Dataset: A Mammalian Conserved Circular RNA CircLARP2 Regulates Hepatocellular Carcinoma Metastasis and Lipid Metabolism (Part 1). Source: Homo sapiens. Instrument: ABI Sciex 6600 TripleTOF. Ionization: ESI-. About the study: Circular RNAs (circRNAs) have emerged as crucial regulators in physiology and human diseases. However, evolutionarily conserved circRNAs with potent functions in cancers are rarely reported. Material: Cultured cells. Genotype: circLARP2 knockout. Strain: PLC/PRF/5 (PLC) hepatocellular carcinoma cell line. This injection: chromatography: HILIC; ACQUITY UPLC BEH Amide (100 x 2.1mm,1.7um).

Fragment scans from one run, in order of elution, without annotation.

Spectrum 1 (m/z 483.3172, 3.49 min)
(255.0872 999)
(483.3222 495)
(145.0619 160)
(229.1397 120)
(127.0494 80)
(198.0979 80)
(212.0854 80)
(256.0913 80)
(375.1309 80)
(447.1595 80)
(127.0557 40)
(142.9726 40)
(145.0720 40)
(146.8647 40)
(229.1248 40)
(241.0683 40)
(439.3231 40)
(447.2664 40)
(456.7573 40)
(465.2894 40)

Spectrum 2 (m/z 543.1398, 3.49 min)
(135.0282 999)
(407.1009 999)
(145.0602 666)
(195.9717 666)
(271.0663 666)
(271.0755 666)
(455.2840 666)
(483.3099 666)
(499.3120 666)
(226.2159 333)
(303.9904 333)
(335.0690 333)
(349.0891 333)
(375.1228 333)
(455.2960 333)
(483.3500 333)

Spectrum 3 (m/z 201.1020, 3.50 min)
(41.9981 999)

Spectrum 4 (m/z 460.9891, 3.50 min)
(255.0851 999)
(193.9823 600)
(140.9769 409)
(195.9737 267)
(246.9838 214)
(248.9730 214)
(142.9727 160)
(87.9704 107)
(152.9912 107)
(212.0834 107)
(299.9884 107)
(354.9789 107)
(375.1175 107)
(70.9491 53)
(71.0130 53)
(78.9631 53)
(89.9704 53)
(108.9010 53)
(121.0311 53)
(123.9485 53)
(130.0861 53)
(144.9638 53)

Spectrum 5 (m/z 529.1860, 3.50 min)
(332.1254 999)
(195.9757 749)
(493.2083 749)
(96.0129 500)
(193.9783 500)
(257.0976 500)
(300.0906 500)
(332.1434 500)
(108.9040 250)
(140.9719 250)
(257.1066 250)
(404.1579 250)
(461.1434 250)
(461.1645 250)
(461.2369 250)
(463.1824 250)

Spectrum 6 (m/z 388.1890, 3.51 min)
(127.0526 999)
(135.0282 999)
(180.1022 999)
(74.0210 500)
(74.0283 500)
(89.9717 500)
(157.0746 500)
(164.0664 500)
(222.1241 500)
(239.0067 500)
(269.0759 500)
(316.0936 500)
(344.1945 500)

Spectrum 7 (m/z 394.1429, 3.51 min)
(229.1270 999)
(229.1440 999)
(158.0606 749)
(198.1257 749)
(86.0255 500)
(91.0505 500)
(144.8741 500)
(316.1685 500)
(376.0488 500)
(41.9954 250)
(135.0282 250)
(136.0343 250)
(137.0704 250)
(141.0637 250)
(150.0578 250)
(157.0289 250)
(158.0500 250)
(160.0720 250)
(163.0403 250)
(224.0992 250)
(251.1684 250)
(258.0741 250)

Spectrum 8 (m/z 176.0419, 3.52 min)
(104.0526 999)
(105.0382 999)

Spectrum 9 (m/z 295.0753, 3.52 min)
(135.0297 999)
(267.0716 62)
(108.0199 47)

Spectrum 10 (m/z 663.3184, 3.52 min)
(255.0847 999)
(548.2856 985)
(645.3013 595)
(255.1004 297)
(257.0904 297)
(212.0811 149)
(340.1936 149)
(371.0296 149)
(549.2830 149)
(576.3255 149)
(577.3582 149)
(619.3011 149)
(619.3431 149)
(661.2253 149)

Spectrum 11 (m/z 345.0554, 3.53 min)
(74.0209 999)

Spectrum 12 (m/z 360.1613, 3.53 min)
(74.0282 999)
(178.0917 799)
(226.0889 799)
(226.1523 599)
(46.9947 400)
(89.9689 400)
(99.0559 400)
(274.1539 400)
(58.0261 200)
(92.9277 200)
(98.0585 200)
(130.0859 200)
(141.0652 200)
(143.1203 200)
(146.8629 200)
(169.0895 200)
(187.1005 200)
(187.1082 200)
(195.1167 200)
(209.1263 200)
(226.1016 200)
(243.1034 200)
